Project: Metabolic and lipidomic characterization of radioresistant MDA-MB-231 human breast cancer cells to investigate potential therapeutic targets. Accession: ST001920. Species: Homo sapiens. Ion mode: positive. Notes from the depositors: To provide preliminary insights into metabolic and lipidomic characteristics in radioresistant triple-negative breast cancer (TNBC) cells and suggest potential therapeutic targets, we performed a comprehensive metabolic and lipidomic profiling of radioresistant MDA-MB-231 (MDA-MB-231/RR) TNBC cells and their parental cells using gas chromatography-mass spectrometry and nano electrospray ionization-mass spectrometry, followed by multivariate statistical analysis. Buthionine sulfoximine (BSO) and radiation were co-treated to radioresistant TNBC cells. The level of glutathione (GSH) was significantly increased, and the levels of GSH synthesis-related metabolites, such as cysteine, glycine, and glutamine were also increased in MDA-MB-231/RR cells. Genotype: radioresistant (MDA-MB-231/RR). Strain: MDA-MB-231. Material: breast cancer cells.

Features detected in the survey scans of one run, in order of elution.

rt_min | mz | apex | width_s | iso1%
0.88 | 611.9 | 2.8e4 | 10 | -
0.88 | 591.9 | 2.5e4 | 2 | -
0.88 | 1015.3 | 2.2e4 | 5 | -
0.88 | 810.3 | 2.1e4 | 5 | -
0.88 | 821.9 | 2.1e4 | 1 | -
0.88 | 606.4 | 2.1e4 | 9 | -
0.88 | 607.5 | 2.1e4 | 3 | -
0.88 | 687.0 | 2.0e4 | 1 | -
0.88 | 772.6 | 2.9e4 | 3 | -
0.88 | 563.1 | 2.8e4 | 10 | -
0.88 | 795.6 | 2.5e4 | 3 | -
0.88 | 984.8 | 2.2e4 | 8 | -
0.88 | 684.3 | 2.1e4 | 6 | -
0.88 | 1034.4 | 1.9e4 | 3 | -
0.88 | 827.9 | 1.9e4 | 8 | -
0.88 | 895.7 | 3.3e4 | 9 | -
0.88 | 808.6 | 2.2e4 | 2 | 70
0.88 | 633.4 | 2.0e4 | 1 | -
0.88 | 768.5 | 3.4e4 | 3 | -
0.88 | 614.9 | 2.7e4 | 10 | 61
0.88 | 821.2 | 2.7e4 | 5 | -
0.88 | 833.7 | 2.2e4 | 1 | -
0.88 | 600.9 | 2.1e4 | 4 | -
0.88 | 1058.5 | 2.0e4 | 2 | 82
0.88 | 1056.6 | 2.0e4 | 4 | -
0.88 | 827.6 | 1.9e4 | 2 | -
0.88 | 734.5 | 2.9e4 | 4 | -
0.88 | 927.5 | 2.0e4 | 1 | -
0.88 | 647.5 | 1.9e4 | 3 | -
0.88 | 1041.1 | 1.9e4 | 3 | -
0.89 | 610.5 | 3.5e4 | 7 | -
0.89 | 830.8 | 2.8e4 | 6 | -
0.89 | 1037.0 | 2.3e4 | 1 | -
0.89 | 823.7 | 2.3e4 | 2 | -
0.89 | 644.9 | 2.1e4 | 6 | -
0.89 | 775.0 | 3.0e4 | 8 | -
0.89 | 824.1 | 2.7e4 | 6 | -
0.89 | 1035.2 | 2.5e4 | 13 | -
0.89 | 580.2 | 2.2e4 | 2 | -
0.89 | 579.5 | 2.2e4 | 10 | -
0.89 | 533.2 | 2.1e4 | 5 | -
0.89 | 985.5 | 2.0e4 | 2 | -
0.89 | 1070.9 | 2.0e4 | 5 | 79
0.89 | 647.5 | 2.0e4 | 8 | -
0.89 | 624.1 | 2.0e4 | 2 | -
0.89 | 718.4 | 2.2e4 | 9 | -
0.89 | 639.1 | 2.1e4 | 6 | -
0.89 | 484.9 | 2.0e4 | 6 | -
0.89 | 817.5 | 3.2e4 | 1 | -
0.89 | 833.2 | 3.1e4 | 4 | -
0.89 | 1014.2 | 2.9e4 | 6 | -
0.89 | 626.3 | 2.3e4 | 2 | -
0.89 | 641.9 | 2.0e4 | 6 | -
0.89 | 831.5 | 2.0e4 | 1 | -
0.89 | 837.2 | 1.9e4 | 6 | 76
0.89 | 646.8 | 1.9e4 | 5 | -
0.89 | 680.0 | 2.3e4 | 6 | -
0.89 | 773.9 | 2.1e4 | 1 | -
0.89 | 626.0 | 2.0e4 | 1 | -
0.90 | 685.3 | 2.3e4 | 3 | -
0.90 | 833.7 | 2.2e4 | 4 | -
0.90 | 850.4 | 2.1e4 | 4 | -
0.90 | 775.9 | 2.0e4 | 6 | -
0.90 | 641.5 | 2.3e4 | 6 | -
0.90 | 576.1 | 1.9e4 | 4 | -
0.90 | 578.6 | 3.4e4 | 8 | 49
0.90 | 732.0 | 2.8e4 | 2 | -
0.90 | 810.6 | 2.4e4 | 5 | -
0.90 | 812.5 | 1.9e4 | 3 | -
0.90 | 733.5 | 2.9e4 | 5 | -
0.90 | 606.9 | 2.6e4 | 9 | -
0.90 | 734.2 | 2.3e4 | 2 | -
0.90 | 522.8 | 1.9e4 | 6 | -
0.90 | 1013.8 | 3.2e4 | 1 | -
0.90 | 704.5 | 2.5e4 | 4 | -
0.90 | 590.8 | 1.9e4 | 6 | -
0.91 | 577.3 | 2.3e4 | 3 | -
0.91 | 662.8 | 2.1e4 | 3 | -
0.91 | 826.9 | 2.0e4 | 6 | -
0.91 | 632.8 | 2.0e4 | 11 | -
0.91 | 767.5 | 1.9e4 | 2 | -
0.91 | 782.7 | 2.7e4 | 4 | -
0.91 | 775.3 | 2.6e4 | 11 | 61
0.91 | 754.5 | 2.0e4 | 3 | -
0.91 | 642.3 | 2.0e4 | 5 | -
0.91 | 614.1 | 1.9e4 | 7 | -
0.91 | 895.1 | 3.6e4 | 1 | -
0.91 | 759.8 | 2.9e4 | 5 | -
0.91 | 828.2 | 2.5e4 | 2 | -
0.91 | 782.2 | 2.3e4 | 2 | -
0.91 | 706.5 | 2.2e4 | 9 | -
0.91 | 1043.0 | 2.2e4 | 3 | -
0.91 | 598.4 | 1.9e4 | 5 | -
0.91 | 1036.1 | 3.1e4 | 1 | -
0.91 | 769.5 | 2.6e4 | 1 | -
0.91 | 796.7 | 2.6e4 | 13 | -
0.91 | 1014.8 | 2.3e4 | 5 | -
0.91 | 811.7 | 2.1e4 | 4 | -
0.91 | 632.1 | 1.9e4 | 4 | -
0.91 | 594.5 | 3.1e4 | 3 | -
